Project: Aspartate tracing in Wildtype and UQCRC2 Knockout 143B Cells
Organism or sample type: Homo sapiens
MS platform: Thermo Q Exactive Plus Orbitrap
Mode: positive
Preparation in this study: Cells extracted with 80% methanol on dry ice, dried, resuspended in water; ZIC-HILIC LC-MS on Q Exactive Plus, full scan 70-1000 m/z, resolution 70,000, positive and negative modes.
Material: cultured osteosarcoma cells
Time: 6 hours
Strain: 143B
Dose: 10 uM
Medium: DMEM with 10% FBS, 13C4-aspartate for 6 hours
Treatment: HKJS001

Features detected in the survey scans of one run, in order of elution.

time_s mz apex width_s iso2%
613 121.028 2.6e4 10 -
614 589.044 1.1e5 15 -
614 618.072 8.4e4 19 -
614 618.197 6.6e4 19 -
614 216.157 4.6e4 12 -
614 111.081 3.9e4 9 -
614 213.048 3.7e4 10 -
614 160.097 3.3e4 31 -
615 397.164 2.2e5 28 -
615 191.066 2.1e5 16 -
615 99.056 4.1e4 134 -
617 171.143 6.8e4 25 -
617 364.064 5.2e4 16 -
617 298.096 5.0e4 29 -
618 243.143 1.7e5 17 -
618 141.138 7.4e4 28 -
618 135.117 3.5e4 31 -
618 255.195 2.9e4 12 -
620 427.094 2.4e5 15 -
620 175.144 7.1e4 19 -
620 267.143 3.4e4 36 -
620 139.086 2.7e4 23 -
621 144.048 1.9e5 41 -
621 303.047 4.2e4 15 -
623 267.107 4.1e4 36 -
623 516.425 3.5e4 128 -
623 138.102 2.3e4 7 -
624 127.039 1.5e5 15 -
624 484.276 7.5e4 12 -
624 343.053 7.3e4 16 -
624 333.057 4.6e4 22 -
624 177.050 3.9e4 9 -
624 127.123 3.7e4 20 -
624 428.097 3.6e4 7 -
624 293.907 3.3e4 19 -
624 262.180 2.8e4 10 -
624 165.102 2.7e4 7 -
626 207.005 7.8e4 10 -
626 261.036 7.4e4 13 -
626 243.026 7.4e4 15 -
626 225.015 7.3e4 16 -
626 404.202 4.4e4 15 -
626 306.094 4.3e4 10 -
626 140.070 3.9e4 36 -
626 352.305 3.2e4 9 -
626 204.123 3.2e4 92 -
626 241.216 3.2e4 19 -
627 327.079 2.0e5 15 -
627 283.018 2.0e5 13 -
627 287.087 4.1e4 9 -
627 280.112 3.0e4 6 -
629 101.108 4.3e4 19 -
629 399.250 3.3e4 9 -
630 299.084 5.5e4 13 -
630 283.190 3.3e4 7 -
630 199.132 3.0e4 17 -
632 404.025 5.2e4 19 -
632 325.143 4.4e4 25 -
632 198.112 3.4e4 15 -
633 124.041 9.4e4 23 -
633 161.980 6.7e4 131 -
633 280.096 3.3e4 13 -
634 142.948 1.4e5 57 -
634 88.073 7.5e4 12 -
634 617.821 6.1e4 16 -
634 148.076 3.6e4 61 -
634 141.102 3.6e4 32 -
634 116.962 3.5e4 26 -
634 207.138 3.2e4 26 -
636 300.983 6.2e4 60 -
636 235.913 5.3e4 95 -
636 300.891 5.1e4 26 -
636 319.923 4.0e4 17 -
636 262.906 2.9e4 12 -
637 379.915 3.8e4 22 -
637 399.889 3.5e4 22 -
637 181.059 3.5e4 71 -
639 330.072 1.9e5 60 -
639 259.956 1.2e5 52 -
639 344.227 6.0e4 284 -
639 281.938 5.6e4 32 -
639 134.117 5.2e4 127 -
639 295.226 3.9e4 60 -
639 83.015 3.7e4 19 -
639 280.263 3.4e4 17 -
639 316.907 2.9e4 10 -
640 335.278 3.7e4 31 -
642 340.080 5.0e4 15 -
642 352.305 3.3e4 10 -
642 165.102 3.2e4 16 -
642 166.097 3.1e4 15 -
642 97.040 2.7e4 16 -
643 127.112 3.3e4 38 -
643 110.097 2.7e4 13 -
643 221.117 2.5e4 16 -
645 105.954 6.6e4 163 -
645 192.102 4.4e4 44 -
645 418.379 3.4e4 10 -
645 159.157 2.9e4 23 -
646 103.956 1.5e5 140 -
646 233.914 6.3e4 98 -
646 171.102 3.8e4 22 -
646 163.123 3.0e4 17 -
648 670.078 1.2e5 16 -
648 188.175 1.1e5 55 -
648 271.143 8.0e4 22 -
648 651.114 6.7e4 13 -
648 171.143 6.5e4 31 -
648 733.103 5.5e4 10 -
648 282.279 4.1e4 115 -
648 184.070 3.6e4 10 -
648 206.139 2.9e4 13 -
648 132.081 2.8e4 12 -
648 103.087 2.6e4 12 -
649 671.073 1.3e5 17 -
649 616.168 1.2e5 16 -
649 262.050 9.9e4 32 -
649 346.046 4.8e4 38 -
649 222.148 4.6e4 134 -
649 183.075 4.1e4 7 -
649 206.154 4.0e4 22 -
649 205.154 3.8e4 9 -
649 399.249 3.4e4 9 -
649 125.060 3.4e4 29 -
649 691.059 3.0e4 13 -
650 484.116 5.8e4 12 -
650 429.278 4.3e4 127 -
650 123.117 3.8e4 61 -
652 238.037 6.2e4 16 -
652 519.178 5.6e4 28 -
652 212.081 5.0e4 125 -
652 93.045 3.0e4 13 -
652 388.253 2.8e4 7 -
653 277.102 2.0e5 15 -
653 124.041 9.6e4 31 -
653 212.128 3.9e4 16 -
653 235.080 2.9e4 12 -
653 685.201 2.7e4 7 -
655 259.092 1.5e5 15 -
655 399.144 3.9e4 55 -
655 179.106 3.7e4 25 -
655 332.185 3.1e4 10 -
655 111.081 2.8e4 23 -
656 127.123 3.4e4 58 -
659 300.891 2.7e4 9 -
661 135.117 3.9e4 95 -
661 352.305 3.2e4 26 -
661 287.240 3.0e4 10 -
661 89.025 2.6e4 18 -
662 245.076 1.6e5 15 -
662 285.069 3.4e4 12 -
662 231.061 3.1e4 7 -
664 484.975 2.2e5 20 -
664 263.087 1.6e5 18 -
664 271.053 1.3e5 13 -
664 253.085 6.9e4 13 -
664 506.943 6.1e4 19 -
664 281.938 4.6e4 13 -
664 164.115 4.4e4 15 -
664 160.097 4.2e4 130 -
664 325.143 3.4e4 12 -
664 185.081 3.2e4 10 -
664 265.216 2.9e4 15 -
664 198.112 2.5e4 9 -
665 223.096 4.7e4 146 -
665 147.984 4.4e4 42 -
665 139.086 3.6e4 16 -
665 134.045 3.1e4 10 -
665 229.143 2.4e4 16 -
667 308.279 4.4e4 77 -
667 207.138 3.3e4 42 -
667 196.118 3.0e4 16 -
667 153.102 2.9e4 10 -
667 264.195 2.8e4 41 -
668 506.957 5.2e4 9 -
668 121.966 5.1e4 147 -
668 213.112 4.1e4 70 -
668 125.096 4.0e4 86 -
668 487.985 3.6e4 10 -
668 204.123 3.3e4 28 -
668 299.013 2.9e4 10 -
668 270.242 2.9e4 28 -
669 444.031 5.1e4 36 -
669 195.101 2.5e4 19 -
671 502.001 7.6e4 19 -
671 145.097 2.6e4 16 -
672 259.021 4.9e4 31 -
672 384.966 4.5e4 28 -
674 173.156 4.1e4 66 -
674 184.133 3.5e4 52 -
674 255.195 3.5e4 12 -
674 141.138 2.9e4 13 -
674 103.087 2.7e4 13 -
675 341.002 8.1e4 22 -
675 88.073 6.2e4 31 -
675 177.091 4.3e4 123 -
675 192.102 3.7e4 20 -
675 185.117 3.4e4 55 -
675 197.117 3.2e4 19 -
675 164.070 2.6e4 15 -
677 362.984 1.8e5 25 -
677 400.969 7.5e4 25 -
677 460.949 6.3e4 19 -
677 200.128 3.6e4 111 -
677 332.185 3.2e4 12 -
677 169.122 2.6e4 25 -
678 74.095 6.5e4 45 -
678 202.997 6.1e4 15 -
678 206.154 4.3e4 34 -
678 213.148 3.3e4 12 -
678 440.962 3.2e4 16 -
678 280.263 3.1e4 32 -
678 275.257 2.7e4 18 -
680 88.079 7.2e4 28 -
680 215.016 4.2e4 10 -
680 190.163 3.3e4 22 -
680 178.086 3.0e4 9 -
681 206.138 3.8e4 39 -
681 382.958 3.7e4 22 -
681 214.253 3.5e4 9 -
681 225.185 2.9e4 10 -
681 265.216 2.3e4 20 -
683 483.991 9.2e4 23 -
683 164.128 8.3e4 42 -
683 370.252 3.8e4 16 -
684 185.128 1.2e5 32 -
684 280.096 3.5e4 20 -
684 97.040 3.4e4 42 -
684 281.247 3.0e4 19 -
684 505.960 2.9e4 13 -
684 237.184 2.8e4 6 -
685 124.041 1.4e5 54 -
685 256.030 4.5e4 26 -
685 227.154 3.4e4 10 -
685 118.123 3.0e4 36 -
685 227.200 2.9e4 10 -
687 274.216 5.0e4 77 -
687 335.278 3.7e4 41 -
687 420.331 3.5e4 92 -
687 115.075 3.3e4 25 -
687 157.086 3.2e4 45 -
688 369.249 1.9e5 26 -
688 171.143 6.4e4 23 -
688 184.133 3.7e4 15 -
688 147.983 3.3e4 20 -
688 196.118 2.9e4 16 -
690 306.093 4.0e4 12 -
691 89.073 5.1e4 224 -
691 122.081 4.3e4 340 -
691 289.980 3.8e4 39 -
691 352.305 3.4e4 38 -
691 295.226 3.3e4 12 -
693 115.087 1.5e5 26 -
693 255.195 3.7e4 18 -
693 134.117 3.4e4 23 -
693 611.183 3.2e4 12 -
693 399.249 3.0e4 16 -
693 214.158 2.8e4 23 -
694 325.143 3.4e4 67 -
694 283.190 3.3e4 19 -
696 125.060 3.9e4 22 -
696 304.175 3.6e4 28 -
697 171.157 6.1e4 25 -
697 197.117 3.2e4 23 -
697 157.097 3.0e4 6 -
697 164.070 2.7e4 12 -
697 173.074 2.4e4 10 -
699 280.096 3.1e4 7 -
700 162.091 3.6e4 12 -
700 192.102 3.4e4 20 -
700 127.112 3.4e4 39 -
700 235.080 2.7e4 19 -
702 424.101 7.7e4 16 -
702 216.123 3.5e4 25 -
702 145.097 3.3e4 12 -
702 153.102 2.9e4 9 -
702 182.154 2.7e4 13 -
703 159.157 2.9e4 31 -
704 185.111 1.4e5 7 -
704 199.096 5.5e4 48 -
704 364.226 3.5e4 73 -
704 537.165 2.7e4 12 -
704 132.081 2.6e4 9 -
706 141.138 2.7e4 16 -
707 144.102 2.5e5 25 -
707 110.097 3.4e4 13 -
707 198.112 3.2e4 16 -
709 177.127 3.7e4 111 -
709 281.938 3.7e4 50 -
709 111.081 3.5e4 50 -
709 141.102 3.4e4 16 -
709 223.075 3.2e4 28 -
709 287.240 2.6e4 13 -
710 243.158 6.2e4 34 -
710 97.040 3.4e4 60 -
710 140.070 3.3e4 25 -
710 137.025 2.8e4 31 -
710 335.278 2.8e4 12 -
710 270.147 2.7e4 9 -
710 283.263 2.6e4 16 -
712 88.073 6.5e4 22 -
712 123.117 4.5e4 86 -
712 173.156 2.8e4 13 -
713 300.983 3.0e4 28 -
713 157.086 2.9e4 13 -
715 124.041 1.2e5 32 -
715 236.957 6.3e4 69 -
715 179.106 3.7e4 76 -
715 98.060 3.7e4 58 -
715 388.253 3.4e4 34 -
715 160.116 3.2e4 66 -
715 174.149 3.0e4 51 -
715 164.115 3.0e4 22 -
715 270.242 3.0e4 25 -
716 157.108 5.7e4 38 -
716 237.954 4.0e4 42 -
716 210.112 3.1e4 20 -
716 197.153 2.5e4 10 -
718 148.075 3.6e4 55 -
718 227.200 3.4e4 13 -
718 358.233 2.6e4 22 -
721 171.143 5.6e4 63 -
721 165.102 3.6e4 10 -
721 269.247 2.6e4 13 -
722 115.131 3.2e4 54 -
723 137.060 3.8e4 44 -
723 280.263 2.9e4 25 -
723 206.190 2.9e4 12 -
725 523.997 5.6e4 22 -
725 171.100 4.6e4 115 -
725 91.095 3.1e4 19 -
726 225.185 3.8e4 20 -
726 131.053 3.8e4 12 -
726 199.132 3.7e4 29 -
726 101.071 3.5e4 13 -
726 257.152 2.8e4 13 -
726 304.175 2.5e4 12 -
728 418.379 3.0e4 41 -
728 612.180 2.3e4 10 -
729 226.180 4.6e4 172 -
729 280.983 4.2e4 74 -
729 244.190 3.9e4 38 -
729 281.247 3.4e4 12 -
729 238.167 3.0e4 22 -
729 235.080 2.9e4 9 -
729 332.185 2.7e4 35 -
731 157.086 3.9e4 16 -
731 283.263 3.3e4 12 -
731 393.297 2.8e4 26 -
731 134.099 2.6e4 9 -
732 212.108 4.6e4 25 -
732 127.123 3.1e4 20 -
732 153.102 2.3e4 7 -
734 220.925 4.4e4 90 -
734 220.169 3.7e4 23 -
734 103.087 3.2e4 18 -
734 316.284 3.1e4 36 -
734 89.025 2.9e4 16 -
734 214.216 2.4e4 18 -
735 171.157 5.8e4 7 -
735 121.028 3.8e4 163 -
735 204.007 3.8e4 35 -
735 222.965 3.1e4 32 -
735 173.074 3.0e4 23 -
737 205.004 5.4e4 153 -
737 123.051 3.1e4 42 -
738 226.216 4.0e4 13 -
738 196.118 3.9e4 23 -
738 139.086 3.6e4 90 -
738 143.118 3.0e4 13 -
738 197.117 2.9e4 48 -
738 169.122 2.8e4 7 -
739 211.133 3.4e4 17 -
739 214.253 3.3e4 31 -
739 141.983 3.1e4 38 -
739 207.138 3.0e4 15 -
741 243.185 6.3e4 23 -
741 173.156 4.1e4 12 -
741 140.070 3.4e4 22 -
741 101.071 2.9e4 9 -
741 185.081 2.8e4 15 -
742 264.195 3.4e4 7 -
742 163.123 3.4e4 76 -
742 122.060 2.7e4 16 -
744 124.041 1.4e5 44 -
744 214.158 3.3e4 6 -
744 115.075 2.9e4 31 -
745 171.157 6.0e4 19 -
745 171.155 4.7e4 13 -
745 759.220 3.3e4 15 -
745 201.123 3.3e4 47 -
748 216.632 5.4e4 23 -
748 173.165 3.9e4 19 -
748 118.123 3.6e4 86 -
748 212.127 3.5e4 20 -
748 177.127 3.5e4 23 -
748 90.080 2.9e4 15 -
750 147.168 8.1e4 23 -
750 206.154 4.9e4 54 -
750 185.117 3.6e4 83 -
